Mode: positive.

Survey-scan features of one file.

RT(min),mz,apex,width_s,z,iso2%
4.62,378.111,4.8e1,2,-,-
4.62,565.171,2.2e1,5,-,-
4.63,639.165,5.8e1,4,-,-
4.63,596.187,3.8e1,3,-,-
4.63,356.233,4.2e1,5,-,-
4.63,369.126,4.1e1,3,-,-
4.63,437.999,2.1e1,3,-,-
4.63,767.181,1.8e1,2,-,-
4.64,559.174,2.9e1,5,-,-
4.65,137.066,4.7e1,3,-,-
4.65,521.208,3.1e1,3,-,-
4.65,600.255,1.1e1,4,-,-
4.66,621.149,1.5e1,2,-,-
4.66,580.326,1.2e1,6,-,-
4.68,577.151,4.2e1,3,-,-
4.68,626.191,3.1e1,5,-,-
4.68,102.095,2.5e1,13,-,-
4.68,561.180,2.1e1,4,-,-
4.71,611.184,1.5e1,4,-,-
4.72,447.111,1.9e1,3,-,-
4.73,950.133,3.0e1,3,-,-
4.73,445.134,2.5e1,4,-,-
4.73,756.332,2.3e1,8,-,-
4.74,831.241,4.8e1,4,-,-
4.74,100.511,1.3e1,3,-,-
4.74,110.024,1.1e1,6,-,-
4.76,201.018,1.5e1,6,-,-
4.76,771.244,1.2e1,5,-,-
4.77,155.002,1.9e1,5,-,-
4.77,325.122,1.5e1,3,-,-
4.77,843.231,1.1e1,4,-,-
4.78,626.318,1.2e1,3,-,-
4.79,128.956,3.1e1,17,-,-
4.79,285.175,2.8e1,4,-,-
4.79,787.234,2.5e1,5,-,-
4.79,626.197,2.2e1,5,-,-
4.79,185.989,1.9e1,4,-,-
4.80,393.226,1.2e1,3,-,-
4.81,207.073,5.8e1,3,-,-
4.81,594.282,9.1e0,4,-,-
